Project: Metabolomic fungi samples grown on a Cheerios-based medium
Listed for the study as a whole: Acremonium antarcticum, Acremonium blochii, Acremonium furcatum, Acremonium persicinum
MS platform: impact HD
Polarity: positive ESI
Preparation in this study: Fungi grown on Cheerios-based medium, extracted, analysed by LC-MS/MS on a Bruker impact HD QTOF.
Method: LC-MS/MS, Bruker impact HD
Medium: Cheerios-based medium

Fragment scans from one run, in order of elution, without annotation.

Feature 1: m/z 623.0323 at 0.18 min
         mass  Relative [%]
      267.937             5
      269.938             7
      289.944             6
      291.938             6
      309.953             5
      331.953            13
      333.948             7
      349.961             7
      351.958            14
      353.955             7
      393.967            16
      413.974            14
      415.971            15
      455.988            25
      475.991            12
      477.986            31
      478.994             6
      540.006            91
      541.013            13
      558.014            34
      602.019             7
      623.031           100

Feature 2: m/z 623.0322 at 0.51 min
         mass  Relative [%]
      125.990             6
      287.947             7
      291.942            11
      331.948            13
      373.973             6
      393.970            30
      395.965            10
      413.976            22
      415.973            18
      455.987            24
      475.990            27
      477.990            46
      478.991             9
      540.006           100
      541.013            14
      558.017            32
      559.017            11
      623.034            96

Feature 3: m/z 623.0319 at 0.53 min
         mass  Relative [%]
      183.950             5
      269.929             5
      274.924             4
      291.937             5
      323.148             5
      331.954             5
      351.956             8
      353.959             4
      373.963             4
      393.971            20
      395.972             5
      413.979            15
      414.981             4
      415.977             9
      455.985            11
      475.991            16
      477.990            31
      540.006            83
      541.006            11
      558.016            30
      559.022             4
      623.029           100

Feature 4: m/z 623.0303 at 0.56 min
         mass  Relative [%]
      290.925             8
      291.939             7
      295.109             5
      331.951             7
      335.189             4
      337.103             6
      351.959             7
      393.972            27
      413.976            12
      414.960             4
      415.964            12
      455.984            17
      457.984             6
      475.991            21
      477.989            29
      478.031             5
      519.995             6
      540.003            90
      541.003            12
      558.017            25
      560.005             5
      623.031           100

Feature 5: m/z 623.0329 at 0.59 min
         mass  Relative [%]
      269.936             4
      274.929             4
      289.937             5
      291.942             7
      331.952            13
      393.968            13
      395.970             5
      413.982             7
      415.972            14
      455.993             7
      456.983             5
      475.992            15
      477.989            22
      478.987             5
      494.002             6
      540.004            95
      541.006            10
      558.016            27
      623.033           100

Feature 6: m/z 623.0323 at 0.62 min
         mass  Relative [%]
      125.991             4
      289.940             5
      291.937             5
      331.956             6
      351.176             4
      351.963             8
      353.955             9
      373.958             8
      393.968            19
      413.975            12
      415.971             7
      455.993            10
      475.997            27
      477.989            19
      478.987             7
      540.006            82
      541.010            15
      558.018            33
      559.021             4
      623.033           100

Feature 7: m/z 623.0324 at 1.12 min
         mass  Relative [%]
      287.947            10
      329.959             8
      331.950             8
      351.959            13
      353.952             7
      373.967             7
      393.973            13
      395.972             7
      411.977             5
      413.970             7
      415.971            10
      435.979             5
      455.986            21
      475.990            32
      476.995             5
      477.987            46
      493.999             5
      540.005           100
      541.004             7
      558.018            38
      559.030             7
      623.030            96

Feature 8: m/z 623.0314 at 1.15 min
         mass  Relative [%]
      213.019             4
      227.987             4
      287.951             4
      309.954             4
      333.955             5
      351.956            11
      354.944             5
      391.976             4
      393.972            18
      395.969             4
      413.980            10
      414.985             4
      415.971            12
      455.987            19
      475.993            21
      477.990            22
      540.007            81
      541.002            13
      558.013            22
      602.020             4
      623.032           100

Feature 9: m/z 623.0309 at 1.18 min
         mass  Relative [%]
      240.281             8
      269.934             6
      287.951             7
      289.940             5
      309.952             8
      311.944             5
      331.958            11
      351.959             8
      353.959             9
      391.975             5
      393.971            16
      413.975            11
      415.973            15
      455.984            15
      457.982             8
      476.001             8
      476.992             5
      477.987            31
      540.006            72
      541.013            18
      558.021            16
      623.033           100

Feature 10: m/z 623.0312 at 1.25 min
         mass  Relative [%]
      204.976            11
      274.931             4
      290.924             7
      292.927             5
      351.171             4
      353.953             5
      373.964             6
      393.971            34
      413.972             7
      415.973            11
      455.988            25
      456.989             6
      457.981             6
      475.990            21
      477.987            32
      478.998             5
      540.005            84
      541.006            12
      558.018            32
      559.019             6
      623.032           100

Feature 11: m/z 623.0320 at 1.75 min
         mass  Relative [%]
      269.930             8
      289.947             9
      290.925             5
      329.955             7
      331.957             6
      333.946             5
      349.962             5
      353.952             8
      354.938             5
      393.972            23
      394.973             5
      413.976            11
      415.973            10
      455.990            18
      475.992            16
      477.988            55
      494.006            10
      540.006           100
      540.998             8
      558.013            42
      559.003             5
      623.030            99

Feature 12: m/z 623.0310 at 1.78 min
         mass  Relative [%]
      105.986             5
      125.990             6
      204.974             5
      252.927             5
      267.945             5
      289.941             9
      331.953            10
      349.975             5
      351.963             5
      373.966             5
      393.972            16
      413.973            11
      414.972             7
      415.977            12
      455.993             9
      457.986             8
      475.990            13
      477.985            31
      540.007           100
      541.012            13
      558.018            39
      623.033            79

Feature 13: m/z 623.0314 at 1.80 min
         mass  Relative [%]
      249.984             5
      285.950             5
      290.921             5
      309.949             4
      311.942             5
      331.951            12
      351.958             7
      353.953             9
      371.965             6
      373.964             7
      393.970            11
      411.980             6
      413.980             8
      415.976            12
      455.991            13
      475.993            15
      477.991            40
      478.970             4
      540.008            88
      541.007            13
      558.012            29
      623.032           100

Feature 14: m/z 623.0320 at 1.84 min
         mass  Relative [%]
      269.934             3
      274.932             5
      289.945             4
      291.939             4
      331.953             6
      333.946             3
      349.965             4
      351.957             9
      371.966             5
      391.980             5
      393.968            14
      413.976            15
      415.973            13
      455.990            10
      475.993            19
      477.989            29
      478.982             5
      540.005            71
      541.010             7
      558.019            33
      623.034           100

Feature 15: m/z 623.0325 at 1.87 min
         mass  Relative [%]
      125.989             6
      229.920             5
      267.936             4
      331.954             7
      333.951             4
      337.108             6
      373.961             4
      393.970            18
      395.965             4
      413.968             6
      415.974            14
      455.984            14
      456.988             4
      475.997            22
      477.991            35
      478.996             4
      520.004             4
      540.005           100
      541.011            15
      558.019            30
      623.033            97

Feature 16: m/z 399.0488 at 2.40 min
         mass  Relative [%]
      118.067             5
      125.057             4
      153.057             4
      193.086             3
      211.093             5
      246.029             4
      247.024             6
      248.027             7
      249.021             9
      250.025             4
      259.016             7
      260.018             8
      261.020             4
      332.047             4
      399.049           100

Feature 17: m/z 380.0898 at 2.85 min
         mass  Relative [%]
      123.078             4
      152.057            13
      179.012            15
      207.043             4
      209.044             4
      209.080             6
      235.038            26
      236.036             4
      237.031             6
      238.025             9
      248.048            19
      249.053             5
      250.046             6
      292.074           100
      293.080            21
      294.072            36
      295.063            15
      296.066             4
      302.102            12
      320.071             8
      338.079            13
      340.076             5

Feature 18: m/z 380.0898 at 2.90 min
         mass  Relative [%]
      152.056             3
      179.014            10
      181.009             3
      206.036             4
      233.022             4
      235.040            19
      236.042             3
      237.035             9
      238.025             7
      248.048            18
      250.044             6
      260.094             5
      292.074           100
      293.078            18
      294.070            30
      295.058            10
      296.066            11
      297.057             7
      302.103             6
      320.068             6
      338.077             9
      340.075             4

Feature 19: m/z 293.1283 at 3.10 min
         mass  Relative [%]
      123.080             7
      126.019             7
      136.061           100
      137.065            14
      159.077             5
      174.069             5
      187.072             7
      202.062            27
      203.067             7
      215.068             8
      216.076             5
      217.086            18
      229.047             4
      230.057            14
      231.060             4
      236.055            91
      237.060            14
      243.060             5
      245.081            63
      246.086            13
      273.075            13
      293.127            47

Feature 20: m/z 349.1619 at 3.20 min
         mass  Relative [%]
      121.062             5
      123.079            11
      133.065             5
      141.054             5
      151.060             6
      165.089            12
      175.066             6
      175.111             5
      190.088             6
      191.072             7
      191.106             6
      198.092             8
      231.119             6
      245.132             6
      275.147             7
      275.187            13
      291.161             8
      293.135             9
      304.192             9
      333.166             6
      346.201            21
      347.203           100

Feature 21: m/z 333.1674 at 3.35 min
         mass  Relative [%]
       86.097             8
      109.103             7
      119.084             6
      125.024             6
      128.106             8
      137.096             7
      141.057             6
      145.029            10
      165.088             8
      176.070             6
      177.056             9
      178.057            10
      188.066             6
      202.049             8
      220.060             6
      234.072             6
      246.075            15
      257.117             6
      290.109             6
      290.139             5
      331.154             9
      333.168           100

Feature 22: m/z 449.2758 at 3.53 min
         mass  Relative [%]
      123.117             3
      136.061             5
      169.121             3
      317.119             5
      318.128             8
      319.123             2
      320.122             2
      344.185             3
      362.152           100
      363.155            19
      364.151            26
      365.143             7
      372.180             3
      391.156             2
      408.158             6
      410.159             2
      446.220             6
      446.276             5
      447.219             4
      447.279             3

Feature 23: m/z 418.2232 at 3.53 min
         mass  Relative [%]
      159.080             6
      187.074             7
      201.091            14
      229.086             6
      243.101             8
      244.108             6
      245.175             9
      253.154             9
      259.133           100
      260.136            14
      271.100            11
      303.123             9
      315.179             7
      328.190            12
      331.119            48
      332.122            12
      344.187            22
      358.202            15
      372.182             8
      386.198            39
      387.200            10
      418.224            59

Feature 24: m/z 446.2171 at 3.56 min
         mass  Relative [%]
      109.102             2
      136.062             5
      173.132             3
      213.164             2
      245.178             3
      315.183             2
      326.179             3
      327.183            18
      328.190            11
      329.193             2
      343.181             2
      344.186            19
      345.190             3
      360.184             4
      362.154             5
      372.180            11
      373.185             2
      386.197            33
      387.200             8
      404.208            10
      405.213             2
      446.218           100

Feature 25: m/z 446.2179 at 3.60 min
         mass  Relative [%]
      136.062             2
      245.177             2
      272.092             1
      300.160             2
      315.183             2
      326.175             2
      327.183            13
      328.190            16
      329.194             3
      332.187             2
      342.171             2
      343.178             2
      344.186            26
      345.190             6
      360.183             3
      372.181            19
      373.184             5
      386.197            32
      387.199             9
      404.208            13
      405.209             4
      446.218           100

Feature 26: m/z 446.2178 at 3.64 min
         mass  Relative [%]
      245.178             3
      272.092             1
      300.159             2
      315.183             2
      326.176             3
      327.183            19
      328.189            13
      329.193             3
      342.170             2
      343.178             2
      344.186            18
      345.190             4
      360.180             4
      372.181             9
      373.184             2
      386.197            37
      387.200            10
      388.202             1
      404.207            12
      405.210             3
      417.178             1
      446.218           100

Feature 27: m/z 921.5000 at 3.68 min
         mass  Relative [%]
      173.132             5
      213.163            17
      215.179             5
      337.217             5
      365.211            16
      367.227             6
      383.222            25
      384.225             7
      393.205             5
      397.237            25
      398.241             7
      411.217            66
      412.221            19
      429.228            18
      430.230             5
      443.244           100
      444.247            29
      445.249             5
      461.255            25
      462.258             7
      634.286            25
      635.289             7

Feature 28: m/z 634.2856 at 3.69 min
         mass  Relative [%]
      235.104             4
      306.142             2
      426.164            12
      427.168             2
      479.191             3
      500.170             6
      501.181             2
      502.167             2
      523.216           100
      524.220            28
      525.224             6
      632.208             3
      634.285            54

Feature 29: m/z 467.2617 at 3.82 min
         mass  Relative [%]
      109.101             4
      113.059             3
      121.099             4
      123.043             5
      123.082             4
      123.116             4
      137.062             4
      181.047             8
      232.069            23
      233.078            12
      237.108             6
      267.163             3
      269.188             3
      292.099             4
      319.224             6
      356.187             5
      378.150             3
      407.242            93
      408.245            26
      409.240             7
      464.237             4
      467.263           100

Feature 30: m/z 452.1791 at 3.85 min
         mass  Relative [%]
      194.037             5
      222.032             6
      238.062            14
      240.060             3
      248.048             6
      250.046             3
      266.061             3
      276.076             4
      354.170             4
      362.152           100
      363.155            27
      364.149            39
      365.143            18
      366.145             6
      367.138             4
      390.146             3
      391.154             4
      393.225             3
      408.157            12
      409.162             3
      410.158             4
      450.168             6

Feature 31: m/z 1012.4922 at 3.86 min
         mass  Relative [%]
      140.070            28
      169.096            14
      209.128            34
      241.155            15
      259.107             7
      280.166           100
      281.169            15
      331.118            26
      338.208            36
      339.212             7
      356.161            15
      409.245            24
      417.192            19
      467.229            14
      485.240            21
      596.308            88
      597.312            29
      598.316             7
      626.320            21
      627.325            10
      648.301            77
      649.305            26

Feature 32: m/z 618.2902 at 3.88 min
         mass  Relative [%]
      165.086            31
      177.087            21
      195.097            61
      207.100            93
      280.171            22
      286.144            26
      371.187            18
      396.152            66
      397.156            32
      415.976            19
      455.986            16
      457.977            17
      475.997            20
      477.985            21
      489.214            36
      490.214            20
      507.222            67
      508.220            42
      534.178            18
      540.002            75
      616.299            21
      618.295           100

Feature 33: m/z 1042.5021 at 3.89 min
         mass  Relative [%]
      140.070            16
      169.097            13
      209.128            22
      241.155             8
      280.166           100
      281.169            16
      289.118             6
      331.118             5
      338.208            25
      339.211             5
      386.171            11
      409.245            24
      410.249             6
      417.192             5
      497.240            11
      515.251            11
      516.253             4
      626.319            55
      627.322            21
      628.326             4
      648.301             9
      649.305             4

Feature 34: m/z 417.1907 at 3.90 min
         mass  Relative [%]
      187.076             3
      201.090             7
      202.098             3
      217.084             3
      229.086             3
      244.108             6
      257.117             4
      259.133            70
      260.105             6
      260.137            12
      261.111             6
      271.097             9
      285.112             4
      287.089             3
      287.127             4
      289.107             4
      303.122             6
      331.118           100
      332.121            19
      333.125             3
      340.997             3
      417.192             4

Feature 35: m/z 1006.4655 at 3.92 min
         mass  Relative [%]
      140.070            15
      169.096            11
      209.128            25
      241.155             7
      280.166           100
      281.168            17
      289.117             8
      338.207            28
      339.211             6
      386.170            12
      409.245            23
      410.247             7
      497.240            12
      498.244             4
      500.170             4
      515.250            10
      516.250             4
      626.319            55
      627.322            25
      628.327             5
      648.302            20
      649.305             7

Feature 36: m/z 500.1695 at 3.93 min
         mass  Relative [%]
       81.070             5
      123.116            20
      136.062            78
      137.062             4
      151.111             9
      162.039             6
      176.057             8
      204.052           100
      205.054            11
      214.097             6
      237.110             4
      268.084             4
      347.104            10
      349.104             5
      358.167             5
      376.173             4
      400.178            13
      401.159            14
      418.186            11
      436.155             6
      464.150             5
      500.169            72

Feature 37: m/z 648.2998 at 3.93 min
         mass  Relative [%]
      123.040             5
      136.061             5
      151.112             5
      197.076             5
      204.051             9
      329.112             7
      382.136             5
      426.163           100
      427.164            24
      428.171             6
      491.229             6
      500.167            12
      501.173             6
      502.168             5
      519.219            34
      520.227            15
      537.233            78
      538.236            23
      603.349             9
      646.232             8
      646.320             7
      648.302            78

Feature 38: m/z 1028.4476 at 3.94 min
         mass  Relative [%]
      209.076             2
      209.125             3
      280.167            10
      347.106             3
      425.150            12
      426.152             4
      427.149             5
      501.171             5
      501.218             3
      519.222             5
      537.235             8
      549.278             2
      580.247             4
      626.321             6
      627.317             3
      646.295             4
      647.276             4
      647.369             5
      648.299           100
      649.308            35
      650.309            10
      651.307             2

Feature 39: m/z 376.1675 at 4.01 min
         mass  Relative [%]
      223.039            16
      224.043             4
      225.037             5
      261.055             5
      262.062             5
      274.063             8
      275.068             3
      278.057             4
      288.078            12
      289.081             2
      290.076             4
      302.095             4
      303.101             3
      304.077             3
      316.109             3
      330.125             3
      332.106             9
      332.138             4
      334.101             2
      346.120             4
      347.128             3
      376.168           100

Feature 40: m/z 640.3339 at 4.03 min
         mass  Relative [%]
       84.081            11
      123.041            14
      123.080             9
      135.043            19
      140.069             8
      183.115            11
      195.112            33
      218.082            33
      221.122             8
      223.106            27
      261.123            16
      266.149            59
      267.154            10
      289.117            17
      294.145           100
      295.120            11
      295.149            29
      312.156            11
      385.088            32
      483.224            11
      511.225             9
      529.231             9

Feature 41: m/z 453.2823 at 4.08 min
         mass  Relative [%]
      181.046            10
      393.262           100
      394.265            26
      395.267             3
      453.283           100

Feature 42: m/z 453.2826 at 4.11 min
         mass  Relative [%]
      215.104             7
      235.167             6
      257.117            19
      258.121             6
      264.053             6
      293.095            40
      294.098             9
      295.088            22
      303.231             7
      305.059            14
      319.074             6
      323.066             9
      337.085             6
      365.079           100
      366.080            18
      367.076            42
      368.084             8
      391.247             8
      393.262            67
      394.263            13
      451.268            69
      453.281            50

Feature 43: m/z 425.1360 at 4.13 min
         mass  Relative [%]
      187.075             6
      197.000            12
      198.998             4
      209.037             6
      215.070             5
      223.052             6
      237.030            14
      243.064             4
      251.046            35
      252.050             6
      253.044            10
      254.034            11
      255.041            11
      261.031             5
      261.076            16
      277.027             4
      279.042           100
      280.045            13
      281.039            28
      297.052            44
      298.055             5
      299.050            12

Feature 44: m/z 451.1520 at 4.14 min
         mass  Relative [%]
      125.095            12
      215.106             6
      235.051             4
      257.117            18
      258.123             6
      263.046             4
      291.078             4
      293.094            42
      294.065             5
      294.097             8
      295.085            14
      305.057            16
      307.055             5
      319.075             6
      323.069             8
      337.083             8
      362.152             9
      363.063             5
      365.079           100
      366.082            20
      367.076            30
      368.081             4

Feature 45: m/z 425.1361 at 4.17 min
         mass  Relative [%]
      187.075             6
      196.999            13
      209.034             6
      215.069             6
      219.065             6
      223.050             7
      227.010             6
      237.032             9
      243.066             5
      249.031             6
      251.046            34
      252.049             5
      253.043            10
      254.035            13
      255.039             9
      261.074            15
      279.042           100
      280.045            13
      281.039            26
      297.053            47
      298.055             8
      299.050            13

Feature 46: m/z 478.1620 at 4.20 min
         mass  Relative [%]
      175.147             3
      179.070             2
      327.196             2
      328.147             3
      360.136             7
      362.132             3
      390.146           100
      391.150            26
      392.144            30
      393.138            10
      394.138             3
      395.132             4
      400.176             5
      418.141             2
      436.152             8
      438.149             3
      478.159             4

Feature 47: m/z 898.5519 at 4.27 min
         mass  Relative [%]
      199.143             6
      284.197            20
      316.286             7
      369.193            14
      369.249            38
      370.254            10
      412.255             8
      426.273            66
      427.274            19
      443.241             6
      454.306             7
      482.298            11
      497.309             9
      511.325           100
      512.328            32
      581.368            21
      582.371             6
      652.349             8
      666.418            16
      667.418             7
      765.487            19
      766.492             7

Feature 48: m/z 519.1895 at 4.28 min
         mass  Relative [%]
      109.100             8
      123.078             6
      135.118             6
      184.113            15
      212.106             9
      298.063             7
      302.135             7
      326.130            23
      328.130             7
      429.159           100
      430.160            25
      431.169            65
      432.168            18
      433.173            13
      439.188             6
      441.203             6
      475.163            10
      477.182             6
      479.208            31
      480.213            11
      481.216            11
      517.178             7

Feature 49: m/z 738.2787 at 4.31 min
         mass  Relative [%]
      123.082             6
      136.074             7
      250.071            18
      293.175             8
      295.119             8
      295.149            16
      297.129            14
      302.125             7
      316.282             7
      349.141             8
      365.214            10
      399.179             7
      411.219            23
      443.243            34
      444.243            10
      465.223             6
      650.263           100
      651.267            40
      652.264            34
      653.264            10
      696.265             7
      738.279            34

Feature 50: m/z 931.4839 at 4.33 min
         mass  Relative [%]
      233.153             4
      259.169             2
      383.222             7
      411.217            36
      412.220            10
      443.243           100
      444.247            27
      445.250             4

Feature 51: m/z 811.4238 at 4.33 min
         mass  Relative [%]
      323.185             2
      351.178             5
      369.189           100
      370.192            18
      371.198             3
      371.219             3
      443.243             3
      465.225            14
      466.229             4

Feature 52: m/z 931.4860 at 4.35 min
         mass  Relative [%]
      119.086             2
      233.153             4
      259.170             3
      365.213             2
      383.223             8
      411.218            42
      412.222            11
      443.244           100
      444.247            26
      445.251             5

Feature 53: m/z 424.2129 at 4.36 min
         mass  Relative [%]
      199.099            11
      280.134             5
      325.205            26
      326.209            15
      338.176            12
      340.192            13
      352.228           100
      353.201            24
      353.229            24
      354.207            33
      355.211            10
      361.157             6
      362.163             7
      363.155             9
      365.199            10
      380.224            62
      381.196            54
      382.202            45
      383.205            10
      396.218            22
      409.192            12
      424.213            58

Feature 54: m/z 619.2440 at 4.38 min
         mass  Relative [%]
      123.042             5
      123.117             4
      232.051             4
      302.131            46
      303.134            11
      304.127            21
      305.138             4
      335.218             4
      477.993             5
      529.211            16
      530.231             8
      531.227           100
      532.233            37
      533.224            37
      534.224            10
      535.199             4
      540.007            12
      558.013             4
      560.234             5
      577.231             9
      617.234             4
      619.241            17

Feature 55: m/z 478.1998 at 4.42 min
         mass  Relative [%]
       95.085             4
      123.078             5
      258.069             5
      328.199             4
      346.157           100
      347.161            26
      348.156            39
      349.148            21
      350.150             6
      351.144             7
      356.186            13
      357.191             5
      374.151             4
      375.153             3
      392.164            26
      393.167             6
      394.162             7
      399.213             5
      400.217             4
      403.212             3
      449.193             4
      478.202             8

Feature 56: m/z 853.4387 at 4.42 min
         mass  Relative [%]
      360.178             4
      376.259             4
      398.241           100
      399.246            18
      400.243             2
      511.197            12
      512.193             3
      561.292             3
      853.438            31

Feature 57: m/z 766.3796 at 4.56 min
         mass  Relative [%]
      119.085            45
      120.088             4
      123.079             7
      129.054             3
      135.080            18
      184.096             6
      210.076             7
      220.059             3
      220.097             3
      228.086            10
      238.071             5
      256.081            12
      274.093             8
      281.138             4
      306.170            23
      307.173             3
      316.154             3
      334.164             8
      352.176           100
      353.179            20
      354.181             3
      415.212             5

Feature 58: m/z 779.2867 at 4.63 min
         mass  Relative [%]
      137.057            21
      181.084            16
      270.110            29
      302.129           100
      303.133            20
      304.127            30
      306.170            24
      312.158            14
      335.218            13
      348.136            16
      352.176            97
      353.180            14
      370.197            17
      374.156            38
      383.205            26
      388.137            19
      390.148            87
      391.152            25
      392.143            36
      429.108            25
      453.264            14
      777.414            44

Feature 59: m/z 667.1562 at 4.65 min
         mass  Relative [%]
      407.166             2
      577.143           100
      578.146            33
      579.140           100
      580.142            32
      581.138            33
      582.138             9
      583.134             4
      608.142             2
      623.148             5
      624.150             2
      625.146             6
      665.159            13
      667.157            14

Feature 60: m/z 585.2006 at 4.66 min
         mass  Relative [%]
      232.052             5
      233.057             2
      245.060             7
      246.063             2
      302.131            30
      303.134             4
      304.128            10
      483.167             4
      497.184           100
      498.187            28
      499.193            60
      500.194            14
      501.196             8
      507.212             4
      526.186             3
      527.187             2
      543.190             8
      544.191             3
      545.197             6
      585.201            12

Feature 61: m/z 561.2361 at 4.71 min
         mass  Relative [%]
      272.084             3
      302.131             6
      304.127             2
      427.214             7
      473.220           100
      474.224            27
      475.218            32
      476.217             9
      483.251             4
      519.226             6
      520.229             2
      521.222             2
      561.237             7

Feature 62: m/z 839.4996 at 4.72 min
         mass  Relative [%]
      137.057             1
      270.110             1
      352.175             1
      441.139             1
      515.260             1
      518.296             1
      756.467             1
      811.503             1
      812.508             1
      839.500           100

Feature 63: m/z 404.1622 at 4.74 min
         mass  Relative [%]
      207.045             2
      218.036             2
      232.052             2
      252.138             3
      260.082             2
      272.083            10
      274.080             3
      286.098             3
      287.107            12
      288.105             2
      289.105             4
      301.122             2
      316.146           100
      317.150            19
      318.144            30
      319.136            11
      320.138             3
      321.131             3
      326.175             5
      344.142             2
      345.148             3
      362.152             6
